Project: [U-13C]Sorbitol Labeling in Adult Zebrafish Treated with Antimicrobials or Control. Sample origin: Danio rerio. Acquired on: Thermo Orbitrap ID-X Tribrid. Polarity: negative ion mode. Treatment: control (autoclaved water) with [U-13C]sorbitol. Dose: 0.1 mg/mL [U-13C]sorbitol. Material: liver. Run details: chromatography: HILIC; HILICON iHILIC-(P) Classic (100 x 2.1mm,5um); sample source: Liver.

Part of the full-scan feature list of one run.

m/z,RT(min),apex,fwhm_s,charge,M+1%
116.928,7.80,3.6e3,21,-,-
213.019,7.80,3.5e3,6,-,-
170.833,7.80,3.5e3,7,-,-
168.078,7.81,1.3e4,4,-,-
116.935,7.81,5.0e3,8,-,-
179.062,7.81,3.8e3,8,-,-
173.056,7.81,2.8e3,10,-,-
242.052,7.83,9.3e4,8,1,2
119.947,7.83,2.6e4,7,-,-
121.944,7.83,6.3e3,6,-,-
71.014,7.83,4.0e3,10,-,-
116.973,7.83,3.3e3,4,-,-
98.972,7.83,3.2e3,6,-,-
87.004,7.83,3.1e3,8,-,-
162.982,7.84,3.7e4,31,-,-
213.017,7.84,6.2e3,7,-,-
156.001,7.84,4.1e3,40,-,-
173.424,7.84,3.2e3,22,-,-
123.902,7.85,1.1e5,14,-,-
114.936,7.85,1.7e4,9,-,-
142.020,7.85,1.7e4,37,-,-
156.998,7.85,4.1e3,22,-,-
177.040,7.85,3.2e3,14,-,-
217.003,7.86,4.1e4,37,-,-
130.051,7.86,2.9e4,7,-,-
168.078,7.86,1.6e4,5,1,7
134.865,7.86,8.3e3,13,-,-
141.019,7.86,7.9e3,8,-,-
102.056,7.87,5.2e3,32,-,-
151.043,7.87,2.8e3,18,-,-
103.040,7.88,2.7e4,34,-,-
75.009,7.89,7.4e3,10,-,-
155.005,7.89,2.9e3,10,-,-
125.900,7.90,4.4e4,9,-,-
73.030,7.90,3.2e4,39,-,-
83.025,7.90,1.9e4,37,-,-
112.988,7.90,8.7e3,5,-,-
188.021,7.91,7.0e3,11,-,-
166.039,7.91,4.5e3,10,-,-
143.021,7.91,2.9e3,37,-,-
310.126,7.92,3.9e3,9,-,-
68.996,7.93,3.4e4,35,-,-
297.108,7.94,4.2e3,9,-,-
261.131,7.94,3.4e3,8,-,-
131.059,7.95,3.0e3,7,-,-
112.052,7.96,1.5e4,24,-,-
110.025,7.96,2.9e3,38,-,-
283.113,7.97,7.6e3,7,-,-
98.025,7.97,3.2e3,30,-,-
212.065,7.99,8.3e3,10,1,11
165.040,7.99,6.1e3,12,-,-
152.044,7.99,3.1e3,11,-,-
76.970,7.99,2.9e3,15,-,-
143.036,7.99,2.8e3,4,-,-
118.993,8.00,7.9e3,5,-,-
111.020,8.00,3.2e3,10,-,-
124.040,8.00,3.0e3,29,-,-
136.863,8.01,3.6e3,9,-,-
173.424,8.02,3.0e3,10,-,-
135.045,8.03,2.9e3,9,-,-
254.015,8.04,9.0e3,22,1,9
128.035,8.04,6.5e3,8,-,-
82.041,8.04,5.3e3,25,-,-
118.051,8.05,4.2e4,3,-,-
94.981,8.05,3.8e4,25,-,-
136.863,8.05,2.9e3,4,-,-
129.056,8.06,5.9e3,39,-,-
121.031,8.06,3.3e3,11,-,-
141.020,8.07,8.9e3,24,-,-
170.043,8.07,3.5e3,7,-,-
99.008,8.08,3.7e3,5,-,-
99.020,8.09,5.3e3,37,-,-
130.062,8.10,7.5e4,4,-,-
151.043,8.10,3.2e3,18,-,-
78.959,8.11,3.0e3,11,-,-
132.868,8.12,1.8e4,40,-,-
141.019,8.12,1.6e4,6,-,-
174.992,8.12,2.9e3,20,-,-
156.991,8.13,1.7e4,37,-,-
141.020,8.13,1.4e4,11,1,6
203.061,8.13,6.4e3,8,-,-
203.059,8.13,6.1e3,4,-,-
113.024,8.13,2.8e3,23,-,-
242.080,8.14,3.2e4,8,1,6
319.091,8.14,5.6e3,10,-,-
106.041,8.14,4.9e3,11,-,-
136.033,8.14,3.2e3,8,-,-
116.035,8.14,2.9e3,34,-,-
292.072,8.15,6.0e3,9,-,-
114.019,8.15,2.9e3,8,-,-
136.863,8.16,4.8e3,8,-,-
149.944,8.16,4.6e3,20,-,-
74.025,8.17,7.7e4,7,1,1
130.062,8.17,1.1e4,4,-,-
147.946,8.18,8.0e3,24,-,-
203.030,8.18,4.0e3,5,-,-
145.050,8.18,3.0e3,25,-,-
248.975,8.18,3.0e3,4,-,-
203.028,8.19,7.0e3,7,-,-
200.054,8.19,5.9e3,9,-,-
75.009,8.19,3.8e3,10,-,-
203.051,8.19,3.8e3,3,-,-
375.154,8.19,3.7e3,8,1,23
114.936,8.20,3.1e4,10,-,-
147.030,8.20,1.1e4,37,-,-
116.935,8.20,6.3e3,4,-,-
173.424,8.20,3.0e3,12,-,-
94.981,8.22,2.4e4,4,-,-
101.061,8.22,4.9e3,39,-,-
82.041,8.22,3.6e3,14,-,-
130.062,8.22,3.6e3,4,-,-
173.082,8.22,3.4e3,23,-,-
203.061,8.23,9.0e3,14,-,-
288.033,8.23,5.4e3,13,1,12
174.957,8.24,3.6e4,34,-,-
111.020,8.25,5.3e3,39,-,-
178.054,8.25,4.2e3,6,-,-
118.054,8.25,3.8e3,9,-,-
78.959,8.25,3.1e3,13,-,-
162.982,8.26,3.5e4,8,-,-
75.009,8.26,1.0e4,30,-,-
99.008,8.26,7.4e3,4,-,-
128.010,8.26,3.7e3,22,-,-
89.025,8.27,1.0e5,3,-,-
99.006,8.27,3.7e3,16,-,-
156.946,8.27,2.8e3,38,-,-
114.936,8.28,3.2e4,8,-,-
127.897,8.28,1.2e4,24,-,-
171.102,8.28,3.0e3,40,-,-
125.900,8.29,7.6e4,14,-,-
121.031,8.29,3.5e3,7,-,-
127.015,8.29,2.9e3,3,-,-
99.009,8.30,1.8e4,8,-,-
335.050,8.30,1.8e4,6,1,11
266.052,8.30,1.7e4,10,1,10
116.934,8.30,1.1e4,17,-,-
171.030,8.30,5.9e3,14,-,-
96.976,8.30,3.1e3,11,-,-
314.018,8.30,2.8e3,3,-,-
168.018,8.30,2.8e3,8,-,-
230.016,8.31,1.7e4,8,-,-
87.009,8.31,8.2e3,5,-,-
208.984,8.31,4.6e3,4,-,-
111.020,8.31,3.3e3,8,-,-
248.041,8.32,1.6e4,10,-,-
154.018,8.33,3.3e3,7,-,-
292.036,8.34,1.0e4,4,1,10
94.981,8.35,9.9e3,4,-,-
88.041,8.35,4.5e3,3,-,-
132.066,8.35,2.8e3,8,-,-
328.071,8.35,2.8e3,5,-,-
125.900,8.36,3.5e4,4,-,-
128.008,8.36,2.8e3,11,-,-
123.957,8.37,3.0e3,4,-,-
124.051,8.38,4.4e3,5,-,-
116.935,8.38,4.2e3,8,-,-
126.005,8.39,6.9e3,4,-,-
167.023,8.39,6.7e3,4,-,-
249.014,8.39,4.2e3,9,-,-
123.987,8.39,3.1e3,4,-,-
124.031,8.39,3.1e3,14,-,-
203.058,8.40,8.8e3,5,-,-
123.958,8.40,3.1e3,3,-,-
106.981,8.40,3.0e3,5,-,-
123.949,8.41,4.5e3,6,-,-
126.007,8.41,4.1e3,8,-,-
124.013,8.42,1.6e4,10,-,-
123.983,8.42,6.1e3,4,-,-
123.949,8.42,5.9e3,14,-,-
124.020,8.42,5.6e3,9,-,-
125.007,8.44,4.8e4,6,-,-
81.953,8.44,5.2e3,12,-,-
499.053,8.45,3.7e4,6,1,10
250.022,8.45,6.7e3,6,-,-
624.068,8.46,5.2e3,6,1,19
150.024,8.46,3.1e3,11,-,-
250.028,8.47,1.4e4,6,-,-
249.031,8.47,9.3e3,8,-,-
150.023,8.47,7.3e3,11,-,-
249.033,8.47,3.6e3,8,-,-
118.051,8.47,3.1e3,11,-,-
125.005,8.48,1.3e4,14,-,-
206.010,8.48,1.1e4,24,-,-
106.981,8.48,3.6e3,5,-,-
125.007,8.49,4.8e4,5,-,-
81.954,8.49,3.4e3,7,-,-
173.424,8.49,3.3e3,6,-,-
106.981,8.50,3.4e3,9,-,-
206.012,8.53,6.5e3,18,-,-
123.983,8.53,6.2e3,8,-,-
123.964,8.53,4.5e3,4,-,-
124.004,8.55,3.1e4,5,-,-
79.959,8.55,3.1e3,7,-,-
94.981,8.57,4.9e3,5,-,-
121.030,8.57,4.3e3,5,-,-
174.958,8.58,6.6e3,8,-,-
157.125,8.58,4.3e3,7,-,-
75.009,8.58,2.9e3,5,-,-
132.869,8.59,3.8e3,6,-,-
88.041,8.60,3.9e4,4,1,2
116.935,8.60,5.7e3,7,-,-
113.000,8.61,2.9e3,8,-,-
124.991,8.62,4.5e3,3,-,-
101.025,8.62,4.2e3,4,-,-
122.976,8.62,3.4e3,4,-,-
521.034,8.63,2.8e3,5,-,-
121.031,8.64,3.2e3,11,-,-
112.052,8.65,9.0e3,14,-,-
271.004,8.66,2.0e4,10,1,4
119.976,8.67,6.8e3,11,-,-
134.895,8.67,4.4e3,13,-,-
75.009,8.67,3.3e3,3,-,-
124.991,8.67,3.3e3,11,-,-
122.976,8.67,3.0e3,8,-,-
125.900,8.68,4.8e4,10,-,-
88.004,8.68,2.8e3,13,-,-
142.020,8.70,1.6e4,16,-,-
121.031,8.70,3.4e3,9,-,-
151.043,8.70,2.9e3,10,-,-
89.025,8.71,1.1e5,4,-,-
195.051,8.71,7.2e4,8,1,4
162.982,8.71,3.1e4,10,-,-
146.966,8.72,6.1e4,7,-,-
174.957,8.72,3.9e4,7,-,-
118.993,8.72,9.1e3,26,-,-
98.972,8.72,6.6e3,7,-,-
96.976,8.72,4.2e3,12,-,-
136.863,8.72,3.1e3,11,-,-
160.061,8.72,2.9e3,9,-,-
89.025,8.73,1.1e5,3,-,-
119.037,8.73,1.2e4,15,-,-
141.019,8.74,1.0e4,19,-,-
208.985,8.74,7.6e3,9,-,-
127.051,8.75,4.7e4,2,-,-
156.998,8.75,3.5e3,13,-,-
154.062,8.76,1.0e5,34,1,3
292.058,8.76,5.4e3,7,-,-
181.966,8.76,3.3e3,8,-,-
101.025,8.77,6.7e3,4,-,-
365.136,8.77,4.4e3,9,1,26
136.863,8.78,3.4e3,13,-,-
141.020,8.79,1.2e4,16,-,-
119.037,8.79,1.2e4,10,-,-
123.905,8.79,3.0e3,5,-,-
128.035,8.80,4.8e4,11,1,3
179.057,8.80,3.9e3,6,-,-
201.027,8.80,3.6e3,11,-,-
347.103,8.81,4.7e3,10,-,-
132.868,8.82,1.7e4,28,-,-
313.113,8.82,1.2e4,7,1,10
165.040,8.82,4.4e3,14,-,-
203.020,8.82,3.6e3,10,-,-
487.179,8.83,2.3e4,8,1,21
227.065,8.83,9.9e3,13,-,-
466.124,8.83,5.9e3,7,-,-
208.057,8.83,5.1e3,9,-,-
96.970,8.83,3.5e3,4,-,-
141.014,8.83,3.0e3,4,-,-
74.025,8.84,7.0e4,3,-,-
146.059,8.84,1.1e4,7,-,-
291.131,8.84,7.7e3,6,1,16
230.039,8.84,6.5e3,13,-,-
109.041,8.84,5.2e3,31,-,-
211.001,8.84,4.8e3,9,-,-
106.042,8.84,3.2e3,10,-,-
134.865,8.85,6.9e3,22,-,-
116.935,8.85,5.5e3,5,-,-
87.009,8.86,5.2e3,5,-,-
230.041,8.86,2.8e3,11,-,-
141.014,8.87,3.5e3,2,-,-
221.068,8.87,3.1e3,7,-,-
74.025,8.88,9.6e4,7,-,-
134.866,8.88,9.3e3,16,-,-
173.424,8.88,2.8e3,8,-,-
239.115,8.89,7.4e3,10,1,14
89.025,8.90,1.1e5,4,-,-
88.041,8.90,4.0e3,4,-,-
156.997,8.90,3.1e3,10,-,-
131.035,8.91,7.9e4,10,-,-
87.045,8.92,4.0e3,13,-,-
121.031,8.92,2.8e3,7,-,-
404.105,8.93,3.8e4,16,1,12
104.035,8.93,1.9e4,6,-,-
87.003,8.93,3.9e3,8,-,-
308.099,8.95,6.6e3,8,-,-
146.046,8.96,8.7e3,9,-,-
98.972,8.96,3.7e3,14,-,-
94.981,8.97,3.6e4,10,-,-
226.996,8.97,3.9e3,29,-,-
111.020,8.97,2.8e3,8,-,-
320.092,8.99,5.1e4,8,-,-
146.966,9.01,8.1e4,15,-,-
321.095,9.02,3.7e3,9,-,-
173.424,9.02,3.0e3,5,-,-
156.991,9.04,2.5e4,29,-,-
121.031,9.04,3.6e3,5,1,16
94.981,9.05,3.0e4,3,-,-
78.959,9.05,3.2e3,5,-,-
106.041,9.08,8.4e3,21,-,-
143.108,9.08,4.5e3,81,-,-
156.998,9.08,4.1e3,22,-,-
200.050,9.08,3.8e3,10,-,-
135.045,9.08,3.0e3,35,-,-
174.077,9.10,3.2e3,12,-,-
213.049,9.10,3.1e3,10,-,-
114.936,9.11,7.2e4,7,1,1
113.036,9.11,3.8e4,7,-,-
95.025,9.11,4.7e3,11,-,-
75.009,9.12,4.5e3,5,-,-
114.020,9.13,1.1e4,9,-,-
473.163,9.13,2.8e3,10,-,-
127.897,9.14,1.5e4,25,-,-
112.052,9.14,6.5e3,5,-,-
216.023,9.14,3.4e3,8,-,-
103.956,9.14,3.0e3,33,-,-
87.009,9.16,1.7e4,16,1,3
238.020,9.17,1.5e4,8,1,8
147.946,9.17,1.4e4,37,-,-
149.944,9.17,5.7e3,53,-,-
187.072,9.17,3.8e3,13,-,-
88.004,9.17,3.6e3,9,-,-
236.004,9.17,2.9e3,29,-,-
113.000,9.18,4.2e3,2,-,-
99.008,9.18,3.2e3,18,-,-
156.946,9.20,4.4e3,37,-,-
148.061,9.21,3.9e3,7,-,-
88.041,9.22,4.2e3,8,-,-
254.015,9.23,1.7e4,30,-,-
195.051,9.23,1.5e4,8,-,-
141.020,9.23,1.2e4,15,-,-
74.025,9.23,1.2e4,7,-,-
111.020,9.23,5.6e3,62,-,-
446.151,9.24,3.7e3,7,-,-
182.989,9.26,1.1e5,40,-,-
146.025,9.26,3.2e3,6,-,-
83.025,9.27,2.3e4,63,-,-
119.032,9.27,3.6e3,2,-,-
162.982,9.28,4.4e4,34,-,-
156.001,9.28,4.4e3,85,-,-
156.946,9.28,3.4e3,2,-,-
221.066,9.29,1.0e4,11,-,-
283.264,9.29,8.5e3,81,-,-
248.973,9.29,7.9e3,78,-,-
405.108,9.29,7.5e3,10,-,-
379.083,9.29,5.0e3,11,1,13
281.087,9.29,4.3e3,10,-,-
179.046,9.29,3.8e3,76,-,-
483.133,9.29,3.5e3,13,1,18
263.077,9.29,3.0e3,11,-,-
101.061,9.29,2.9e3,12,-,-
78.959,9.30,4.2e4,12,-,-
179.056,9.30,2.2e4,9,1,6
423.112,9.30,5.2e3,12,1,26
136.863,9.30,3.1e3,11,-,-
110.985,9.31,4.0e4,10,-,-
130.087,9.31,2.6e4,64,-,-
157.123,9.31,1.9e4,82,-,-
143.035,9.31,9.5e3,40,-,-
96.970,9.31,2.9e3,4,-,-
180.031,9.31,2.8e3,11,-,-
404.105,9.32,6.4e4,10,-,-
377.086,9.33,1.6e4,12,-,-
82.041,9.33,5.3e3,14,-,-
68.996,9.34,3.9e4,46,-,-
202.079,9.34,6.9e3,64,-,-
201.025,9.35,8.5e3,64,-,-
106.041,9.35,6.7e3,24,-,-
146.025,9.35,4.8e3,78,-,-
174.957,9.36,7.9e4,32,-,-
101.024,9.36,1.9e4,27,-,-
134.894,9.37,4.4e3,15,-,-
162.982,9.38,4.7e4,32,-,-
141.013,9.38,4.5e3,3,-,-
94.981,9.39,4.2e4,9,-,-
112.052,9.39,1.2e4,32,-,-
129.056,9.39,6.1e3,87,-,-
112.999,9.40,9.3e3,79,-,-
101.061,9.40,5.3e3,66,-,-
131.046,9.42,3.3e3,3,-,-
156.991,9.43,2.7e4,23,-,-
116.928,9.43,3.7e3,27,-,-
173.423,9.45,3.0e3,21,-,-
68.996,9.46,4.3e4,12,-,-
174.090,9.46,3.9e3,6,-,-
89.025,9.47,1.1e5,3,-,-
118.993,9.47,1.4e4,44,-,-
256.091,9.48,8.4e3,9,1,15
371.166,9.48,3.3e3,6,-,-
88.004,9.50,5.0e3,60,-,-
349.184,9.50,3.7e3,7,-,-
232.047,9.50,3.3e3,9,-,-
195.051,9.51,5.7e4,7,1,4
237.084,9.52,1.0e4,8,1,10
259.066,9.52,5.6e3,9,-,-
210.065,9.52,4.2e3,10,-,-
240.080,9.52,3.0e3,10,-,-
242.051,9.53,4.7e3,8,-,-
85.029,9.53,3.0e3,21,-,-
239.077,9.55,7.2e4,7,-,-
179.056,9.55,4.4e4,7,-,-
